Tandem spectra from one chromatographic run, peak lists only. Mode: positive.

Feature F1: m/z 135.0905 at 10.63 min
strong (>30%): 135.0905
medium (5-30%): 97.0255 106.0642 112.0441 117.0772 120.0053 125.0707 133.0763
weak (<5%): 88.9527

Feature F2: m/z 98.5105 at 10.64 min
strong (>30%): 87.0032 96.0078
medium (5-30%): 76.9954 88.0047 90.9491

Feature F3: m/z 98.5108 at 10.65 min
strong (>30%): 87.0014 96.0103
medium (5-30%): 78.0009 88.0224 95.9838

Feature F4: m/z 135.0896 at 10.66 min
strong (>30%): 135.0888
medium (5-30%): 90.0167 91.0520 106.0351 106.9810 107.0628 116.0509 118.0679
weak (<5%): 89.0348 105.0329 105.9290 108.0851

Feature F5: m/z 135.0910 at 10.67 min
strong (>30%): 135.0895
medium (5-30%): 91.0512 95.0575 100.9887 118.0639 121.0504
weak (<5%): 92.9473 107.0560 107.0852

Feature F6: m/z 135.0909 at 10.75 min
strong (>30%): 135.0897
medium (5-30%): 79.0603 91.0526 106.0644 121.0479 133.0759
weak (<5%): 105.9296 120.9682

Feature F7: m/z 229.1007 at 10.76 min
strong (>30%): 125.0704 136.9507 146.9633 163.9407 181.0932 181.9507 186.9540 204.9657 211.1080
medium (5-30%): 74.9528 90.9473 100.9438 117.9538 118.9422 128.9429 135.9435 145.9316 153.1040 159.9725 164.9416 182.9506 205.9693

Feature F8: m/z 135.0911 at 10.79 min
strong (>30%): 135.0891
medium (5-30%): 88.9500 91.0533 103.0566 121.0248 125.0744
weak (<5%): 79.0509 106.0610

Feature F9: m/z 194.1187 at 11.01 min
strong (>30%): 194.1205
medium (5-30%): 99.0638 100.9409 122.0760 123.0900 131.9735 133.0741 135.0357 135.0949 149.0789 153.1343 154.0710 165.0737 169.1360 170.9726 174.9697 177.0966 177.1157 181.0709 181.1353 183.0726 190.0553

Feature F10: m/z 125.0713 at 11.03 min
strong (>30%): 125.0703
medium (5-30%): 82.0711 84.9620 108.0411 116.9623 119.0158
weak (<5%): 97.0284 102.9699

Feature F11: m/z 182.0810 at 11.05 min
strong (>30%): 159.9694 182.0833
medium (5-30%): 90.9458 97.9660 100.9444 113.9628 125.9660 127.0159 131.9750 138.0668 140.0731 141.9565 147.0904 148.0789 153.1407 155.1138 156.1401 159.9414 163.0840 164.0759 170.0103 177.9800

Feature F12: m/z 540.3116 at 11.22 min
strong (>30%): 200.1406 215.1402
medium (5-30%): 86.0955 141.1023 183.1111 183.1497 201.1406 216.1437 228.1371 308.1965 316.1913 409.2428 417.7436 537.3045
weak (<5%): 84.0436 211.1436 229.1424 317.1905 359.2042 391.2416 418.2415 418.7404

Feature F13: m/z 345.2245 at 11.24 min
strong (>30%): 110.0705 178.1336 223.1552 229.1530 251.1535
medium (5-30%): 86.0942 86.1106 105.0369 111.0807 142.0955 143.0474 156.0968 157.1382 192.9760 197.1228 217.0272 217.1469 230.1575 252.1541 255.0072 272.1304 330.6563

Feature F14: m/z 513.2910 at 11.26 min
strong (>30%): 245.1153
medium (5-30%): 120.0816 148.0608 171.1511 173.1294 199.1443 217.1350 218.1377 227.1095 233.1673 246.1181 342.1836 344.1848 405.7037 455.2607 456.2722
weak (<5%): 121.0808 195.1126 292.1709 319.0542 454.2297 472.2948

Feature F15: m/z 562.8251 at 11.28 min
strong (>30%): 120.0814 171.1501 199.1084 199.1439 344.1845
medium (5-30%): 118.0880 126.0546 167.1209 183.1165 195.1134 217.1340 227.1016 245.1271 292.1680 340.6904 342.1868 345.1831 391.2198 405.2113 405.7186 454.2362 455.2683

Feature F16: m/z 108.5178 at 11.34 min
strong (>30%): 77.9984 87.0035 96.0092
medium (5-30%): 86.0127 96.0949 104.0187 107.0143

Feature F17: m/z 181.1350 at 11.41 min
strong (>30%): 164.0717 181.1352
medium (5-30%): 97.0668 121.0681 121.0910 122.0538 122.0845 123.0426 124.9500 126.0770 135.0948 139.9557 140.0498 141.0769 148.0386 152.0941 153.1005 153.1334 159.9721 163.0864 163.1110 166.0707

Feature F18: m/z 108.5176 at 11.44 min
strong (>30%): 87.0042 96.0099 105.0142
medium (5-30%): 80.0490

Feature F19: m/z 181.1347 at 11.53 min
strong (>30%): 138.0770 153.1342 153.1525 154.1376 157.0589 164.0747 165.1006 181.1360
medium (5-30%): 87.0557 88.9584 93.0742 100.1066 123.0423 129.9795 135.0888 136.0788 139.0882 140.0497 148.9744 155.1171 156.0779 166.0672

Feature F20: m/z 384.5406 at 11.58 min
strong (>30%): 101.0675 110.0700 270.8101 314.1706 339.0603
medium (5-30%): 86.0992 110.0896 125.0736 148.0995 158.0125 165.0579 166.0843 176.0869 178.0854 202.1068 219.0933 252.1431 259.1516 299.1668 308.2106 327.1429 382.7314

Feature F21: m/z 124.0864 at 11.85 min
strong (>30%): 124.0851
medium (5-30%): 82.0667 106.0728 107.0741 108.0816

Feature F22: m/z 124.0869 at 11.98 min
strong (>30%): 124.0865
medium (5-30%): 80.0544

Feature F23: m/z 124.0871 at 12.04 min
strong (>30%): 124.0885
medium (5-30%): 93.9519 95.0465 116.9720

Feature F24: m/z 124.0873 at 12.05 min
strong (>30%): 124.0842
medium (5-30%): 79.0519 84.9601 105.9390 120.9673

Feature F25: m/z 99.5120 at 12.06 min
strong (>30%): 97.0101
medium (5-30%): 82.0293 88.0032 89.0015 96.9045 98.0064

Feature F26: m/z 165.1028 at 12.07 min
strong (>30%): 165.1001
medium (5-30%): 78.9302 101.9620 107.0428 107.0658 122.0840 124.0913 131.0539 137.1103 147.0912
weak (<5%): 120.0841 139.1209

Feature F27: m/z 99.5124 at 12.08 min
strong (>30%): 97.0073
medium (5-30%): 77.9957 79.9947 88.0021 92.9466 98.0059

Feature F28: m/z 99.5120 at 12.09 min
strong (>30%): 88.0040 97.0096
medium (5-30%): 78.9996 89.0007

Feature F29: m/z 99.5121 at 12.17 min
strong (>30%): 88.0102 97.0099
medium (5-30%): 78.9923 87.0037 96.0079 98.0073

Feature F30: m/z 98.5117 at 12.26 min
strong (>30%): 87.0028 96.0091
medium (5-30%): 77.9990 86.0084 90.9464 95.0161 97.0105

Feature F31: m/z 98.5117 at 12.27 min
strong (>30%): 87.0040 96.0096
medium (5-30%): 77.9986 82.0662 88.0047 97.0104

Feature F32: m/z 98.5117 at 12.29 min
strong (>30%): 87.0037 96.0077
medium (5-30%): 77.9980 79.0168 86.0063 88.0233 97.0093
weak (<5%): 88.9526 96.0919 96.1224

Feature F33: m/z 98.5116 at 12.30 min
strong (>30%): 87.0038 96.0076
medium (5-30%): 77.9814 79.0159 88.0017 90.9446 97.0101
weak (<5%): 88.0222 92.9477

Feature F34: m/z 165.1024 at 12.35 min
strong (>30%): 84.9594 165.1047
medium (5-30%): 91.0548 102.9703 110.0944 118.9669 120.9792 122.0769 125.9622 132.0671 135.0906 137.1030 138.0434 138.0720 139.1170 143.9749 143.9994 147.0309 147.0942 150.0247 152.0280 162.0077

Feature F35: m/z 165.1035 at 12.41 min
strong (>30%): 84.9602 125.9832 165.1029
medium (5-30%): 100.9407 100.9866 102.9684 103.0527 105.0615 120.0892 122.0591 122.0849 124.0848 124.1386 137.1049 139.0868 139.1150 146.0978 147.0833 152.0594 154.0634 162.0107 162.0940

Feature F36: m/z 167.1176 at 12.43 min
strong (>30%): 84.9606 167.1187
medium (5-30%): 85.9507 102.9685 113.0949 124.0297 132.0534 137.1073 138.0639 139.0880 139.1196 141.1017 143.9996 149.9398 150.0663 152.0539 154.0624 162.0072 163.0115 163.0646 164.0754
weak (<5%): 108.9595

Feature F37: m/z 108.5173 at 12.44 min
strong (>30%): 87.0033 96.0092
medium (5-30%): 95.0135 105.0135
weak (<5%): 90.9456

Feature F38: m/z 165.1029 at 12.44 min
strong (>30%): 84.9582 165.1043
medium (5-30%): 76.9255 106.0580 110.0480 116.9984 118.9371 118.9983 120.9781 122.0839 124.0481 125.0176 137.1090 142.0268 143.0509 143.9957 145.0556 147.1005 148.0786 152.0674 161.0660 162.0071

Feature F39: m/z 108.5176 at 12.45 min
strong (>30%): 87.0036 96.0086
medium (5-30%): 77.9967 85.0102 88.0221 95.9602
weak (<5%): 97.0066 97.0279 99.0103 105.0140

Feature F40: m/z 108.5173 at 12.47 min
strong (>30%): 87.0033 96.0096
medium (5-30%): 86.0030 93.0197 95.0124 105.0141
weak (<5%): 87.9217 97.0076 100.9436

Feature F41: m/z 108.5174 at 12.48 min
strong (>30%): 87.0029 96.0087
medium (5-30%): 87.0377 88.0206
weak (<5%): 95.0106 99.9640

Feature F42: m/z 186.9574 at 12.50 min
strong (>30%): 110.0356 118.9437 128.9519 130.0693 144.9963 152.0654 163.9380 164.0725 181.9517 185.1288
medium (5-30%): 135.9710 136.9525 142.9362 143.0512 153.0739 159.0087 159.1490 161.0676 171.0511 172.1390 173.0717 175.0737

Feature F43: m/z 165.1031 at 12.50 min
strong (>30%): 84.9594 165.1038
medium (5-30%): 95.0602 102.9713 120.0819 120.9743 122.0841 124.0063 124.0945 130.0894 138.9880 147.0965 149.1098 162.0040
weak (<5%): 134.9576 137.0315 143.9733 143.9985

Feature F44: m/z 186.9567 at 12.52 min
strong (>30%): 89.9377 109.9933 118.9419 128.9505 136.9483 143.0001 161.0682 163.9368 173.0823 181.0086 181.9535 182.0872 184.0908
medium (5-30%): 92.0248 112.0291 134.9605 143.0671 145.9317 152.0662 159.9737 162.0789 170.0702

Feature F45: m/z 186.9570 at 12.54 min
strong (>30%): 90.9447 113.0297 118.9414 123.9523 128.9498 135.9441 146.9629 158.0130 161.0760 165.1402 173.0802 176.0623 181.9476
medium (5-30%): 101.9839 150.9625 162.0686 162.9753 163.9420 164.0344 164.0729 170.0485 182.0879

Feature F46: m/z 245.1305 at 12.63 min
strong (>30%): 98.0593 120.0788 245.1335
medium (5-30%): 124.0877 148.0759 154.0746 171.0483 172.1074 176.9708 177.0223 177.9819 180.0651 181.0940 183.9139 197.0152 198.9821 200.9486 213.0352 217.1261 218.0435 227.9427 240.0338

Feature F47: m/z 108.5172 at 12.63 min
strong (>30%): 87.0024 96.0085
medium (5-30%): 93.0177 105.0145 107.0159

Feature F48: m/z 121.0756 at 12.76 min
strong (>30%): 105.0685 121.0760
medium (5-30%): 88.0193 91.0522 95.0450 96.9955 102.0106 105.0415 111.0549

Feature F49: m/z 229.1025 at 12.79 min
strong (>30%): 128.9502 163.9417 181.0967 181.9500 186.9545 204.9678
medium (5-30%): 84.0456 86.0921 89.9343 94.0625 102.9724 113.9560 115.9980 118.9454 129.9539 141.1001 145.9316 153.9604 154.0775 177.9196 182.1101 182.9504

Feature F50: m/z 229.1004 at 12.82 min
strong (>30%): 128.9531 146.9627 163.9389 181.0977 181.9532 186.9608 204.9675
medium (5-30%): 74.9517 82.0500 110.0724 118.9436 123.9464 125.9713 135.9436 141.9588 153.9575 158.9613 167.9167 204.9187 206.9604 217.0404 223.0347

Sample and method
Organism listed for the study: Escherichia coli
Mass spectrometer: maXis 4G
Preparation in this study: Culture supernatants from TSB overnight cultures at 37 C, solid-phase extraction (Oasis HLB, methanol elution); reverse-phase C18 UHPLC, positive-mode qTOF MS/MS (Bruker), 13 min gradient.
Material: culture supernatant
Medium: tryptic soy broth
Extract: solid-phase extraction, methanol eluate
Title: AMG Bloom Attack
Keywords: bacteria, cultures, bloom
